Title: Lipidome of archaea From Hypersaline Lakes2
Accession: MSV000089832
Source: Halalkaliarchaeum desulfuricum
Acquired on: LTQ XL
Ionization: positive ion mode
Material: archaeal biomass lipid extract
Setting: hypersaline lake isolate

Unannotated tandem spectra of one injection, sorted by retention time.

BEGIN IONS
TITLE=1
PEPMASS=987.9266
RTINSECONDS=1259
357.326 37
493.192 34
533.666 35
547.587 33
573.693 28
589.636 32
627.590 35
641.702 29
655.769 35
667.742 32
671.774 32
681.747 42
695.694 36
699.589 62
723.645 39
767.763 35
777.933 37
793.817 43
807.714 53
809.706 39
835.693 34
863.067 35
876.184 41
888.014 87
889.092 66
889.928 94
903.725 29
985.828 100
END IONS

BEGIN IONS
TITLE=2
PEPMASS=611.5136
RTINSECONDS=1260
133.073 32
177.098 35
221.110 24
223.259 7
241.269 5
255.321 7
265.212 28
266.200 4
285.241 49
286.287 8
309.173 28
327.402 11
329.227 60
330.261 11
353.338 15
371.374 9
391.460 7
397.339 7
415.392 100
416.411 17
435.494 4
479.527 12
505.440 6
523.512 41
524.577 12
567.516 35
568.554 15
593.422 6
END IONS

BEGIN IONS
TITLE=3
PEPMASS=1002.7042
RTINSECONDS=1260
406.662 6
427.445 4
439.478 5
517.397 5
521.497 4
585.789 5
613.724 8
617.514 7
655.892 5
663.469 41
664.486 13
699.719 4
749.689 5
792.081 5
865.889 4
867.746 10
932.891 19
933.691 11
934.926 10
935.740 25
965.840 7
975.044 5
982.650 12
983.718 14
984.658 16
985.850 100
999.878 5
1000.887 18
END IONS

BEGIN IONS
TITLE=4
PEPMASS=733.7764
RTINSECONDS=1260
153.144 2
155.152 4
169.116 2
173.007 5
197.176 3
211.167 2
339.236 35
340.354 6
350.411 3
355.414 10
357.359 83
358.383 19
365.262 2
378.433 3
384.320 2
406.465 5
435.372 12
436.530 3
453.326 100
454.328 22
635.619 6
636.767 3
713.676 4
714.654 4
715.571 6
716.606 3
717.468 3
731.649 4
END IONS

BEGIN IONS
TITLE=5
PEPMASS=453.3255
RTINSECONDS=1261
97.121 18
128.016 1
139.137 6
151.091 2
153.174 6
154.125 3
155.194 18
167.122 3
173.130 100
174.199 1
183.162 6
193.207 2
195.105 3
209.171 2
211.228 3
221.068 1
222.899 2
226.129 1
282.141 3
299.305 2
355.326 83
356.382 24
435.260 9
END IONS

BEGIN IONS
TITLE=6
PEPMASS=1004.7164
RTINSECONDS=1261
357.257 8
371.368 5
385.349 10
399.407 7
411.464 5
423.507 5
425.505 7
439.473 5
453.401 9
493.401 5
521.637 5
547.669 5
561.445 6
563.519 6
589.651 6
629.628 5
657.775 6
683.853 6
697.477 6
725.831 5
793.648 7
888.045 5
889.899 7
903.839 7
935.605 10
985.936 85
986.870 50
987.890 100
END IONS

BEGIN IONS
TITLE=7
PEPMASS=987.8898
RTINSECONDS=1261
217.237 17
425.398 16
476.813 23
533.652 30
535.495 17
561.653 18
587.625 26
643.920 23
657.504 19
669.675 25
681.717 25
707.719 27
737.899 18
765.747 21
777.900 17
781.919 16
793.645 22
807.750 27
864.094 17
875.814 22
876.819 21
887.980 85
889.400 48
890.187 44
891.764 18
904.125 17
905.989 22
985.925 100
END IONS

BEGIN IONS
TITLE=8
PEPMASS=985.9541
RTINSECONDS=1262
218.984 18
239.230 21
247.295 17
411.426 18
423.129 16
531.622 40
533.614 22
573.698 35
585.607 19
599.658 19
601.695 21
641.402 20
660.107 21
695.735 17
700.738 17
711.256 17
713.619 19
723.640 17
749.699 29
779.617 20
793.865 19
835.896 27
861.793 18
887.935 100
889.839 24
901.896 18
904.046 27
963.814 23
END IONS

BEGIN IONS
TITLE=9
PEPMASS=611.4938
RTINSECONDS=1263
133.100 32
221.198 28
223.267 5
241.114 6
265.167 25
266.297 3
285.239 46
286.290 8
309.206 29
327.218 11
329.186 62
330.253 14
353.208 15
371.377 9
372.419 4
391.357 8
397.374 9
415.347 100
416.437 15
435.473 4
479.494 8
505.353 7
523.394 33
524.519 11
567.426 32
568.517 10
591.649 4
592.914 6
END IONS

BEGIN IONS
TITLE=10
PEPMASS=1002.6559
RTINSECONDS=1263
357.378 6
425.387 4
545.684 4
589.435 6
613.756 4
616.379 5
631.841 5
645.682 4
655.612 6
663.640 23
664.644 7
667.697 5
867.848 6
888.041 7
903.840 9
932.592 11
933.750 9
934.926 10
935.652 26
942.925 4
965.817 5
971.288 5
982.844 12
983.762 13
984.659 6
985.938 100
1000.247 5
1001.013 13
END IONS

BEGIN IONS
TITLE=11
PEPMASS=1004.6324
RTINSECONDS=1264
245.223 6
313.323 5
327.258 5
371.301 6
383.379 5
385.324 8
397.268 6
399.406 5
425.421 9
451.508 6
453.488 7
493.408 5
521.610 6
561.373 7
589.473 5
613.848 5
657.650 7
681.736 6
699.610 5
781.557 5
835.875 5
888.026 5
890.045 5
903.717 7
935.621 9
985.910 100
986.950 57
987.920 53
END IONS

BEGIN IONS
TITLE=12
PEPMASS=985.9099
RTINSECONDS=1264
225.209 20
353.288 19
397.434 16
425.437 16
437.236 20
463.528 24
519.448 23
559.443 19
575.542 16
614.471 36
643.968 17
655.774 18
667.761 17
682.721 18
686.015 19
723.782 17
725.736 19
749.861 53
763.743 40
806.039 17
821.579 31
861.891 42
876.125 32
887.954 100
889.068 57
891.149 21
904.050 41
929.813 38
END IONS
